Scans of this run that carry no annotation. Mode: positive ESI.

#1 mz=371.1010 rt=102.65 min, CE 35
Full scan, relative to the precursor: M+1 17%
355.0830 100
352.3260 3
353.3368 3

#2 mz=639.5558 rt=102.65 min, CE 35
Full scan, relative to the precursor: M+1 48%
621.5368 100
607.3143 97
620.7115 92
389.4022 30
611.5692 25
608.4107 23
371.4269 17
407.2011 16
388.7945 13
369.1771 12
593.3671 9
253.1093 8
312.7620 6
575.4536 6
551.3338 5
386.7668 5
373.3762 4
387.4662 4
557.4270 4
571.2350 4
539.4855 4
205.0417 3

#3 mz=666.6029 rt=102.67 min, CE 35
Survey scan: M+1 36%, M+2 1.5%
647.7246 100
648.6705 12
335.3713 3
610.4337 2
609.2818 1

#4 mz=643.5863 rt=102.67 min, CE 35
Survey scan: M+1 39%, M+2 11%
626.5930 100
625.6121 56
627.5920 42
597.6548 22
581.4442 22
327.2202 22
600.8046 19
609.4903 19
514.3151 19
598.5244 18
594.4466 15
393.3553 14
615.6939 13
584.4846 13
459.4315 13
390.4448 12
599.4453 12
355.3662 12
499.2026 12
434.1735 12
523.2044 11
273.1087 11

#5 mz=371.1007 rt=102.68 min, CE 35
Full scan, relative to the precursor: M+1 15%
355.0906 100
352.4224 3
353.3177 3

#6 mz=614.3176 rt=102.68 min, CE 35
595.4138 100
596.3799 70
567.5740 41
568.6561 32
307.3542 28
577.6525 19
597.7241 18
550.4441 17
555.3532 15
509.4657 14
557.6810 12
553.3547 11
501.3237 10
525.5474 10
283.2249 8
431.4550 8
311.2194 8
455.3812 7
524.3902 7
465.3635 7
441.3398 7
578.4691 7

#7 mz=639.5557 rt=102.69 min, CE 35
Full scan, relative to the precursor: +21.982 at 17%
620.7595 100
621.6688 77
607.3652 67
308.3528 44
389.3590 28
371.2974 17
611.5802 15
406.9023 14
369.2628 11
608.2888 10
387.1304 7
593.5108 6
551.3741 6
388.7236 5
253.1547 5
603.7919 5
589.5236 5
622.5112 5
313.0996 4
283.3529 4
575.5241 4
602.8566 4

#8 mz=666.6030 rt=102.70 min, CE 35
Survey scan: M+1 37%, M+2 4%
647.7479 100
648.7476 21
609.1456 2
610.4142 2
521.5517 1
343.3142 1

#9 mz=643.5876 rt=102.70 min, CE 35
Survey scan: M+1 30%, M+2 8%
626.5804 100
625.6807 84
627.3412 64
608.6422 45
327.3826 29
597.6766 21
585.6501 19
283.2184 18
459.3235 17
598.5271 17
337.2473 16
599.6042 15
609.5276 14
393.3815 13
425.6567 12
581.2053 11
509.7485 11
617.5538 10
495.2689 10
583.7381 10
603.8553 10
525.4702 10

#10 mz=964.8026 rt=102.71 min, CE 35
945.9990 100
947.0500 90
719.0512 29
683.6583 28
712.6025 27
431.3511 25
947.9896 24
301.1562 23
777.9006 23
715.3061 22
943.9904 21
903.7093 21
626.4023 21
653.6647 20
921.9785 20
625.4826 19
682.3015 17
917.1974 17
948.8911 17
919.7995 16
801.4517 16
701.5063 14

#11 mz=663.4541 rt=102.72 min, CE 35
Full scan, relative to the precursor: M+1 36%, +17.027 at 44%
607.4009 100
551.3097 50
606.7145 17
495.3145 6
497.8335 5
645.5469 5
644.7381 4
621.8690 2
481.4022 1
635.2754 1
514.3327 1

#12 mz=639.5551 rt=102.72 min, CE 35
607.3610 100
620.6958 88
621.5259 86
389.3117 33
371.3344 26
369.2633 19
611.6452 18
407.1134 13
593.3162 13
406.4549 10
608.4529 8
575.5053 7
551.3767 7
387.2429 6
373.1858 6
253.1712 5
313.1101 5
589.4374 5
367.2657 4
602.6093 4
408.4476 4
594.4480 4

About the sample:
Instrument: LTQ-FT (Thermo Fisher Scientific)
Sample: a blank or control run
Study: LC-MS analysis of parsley
Repository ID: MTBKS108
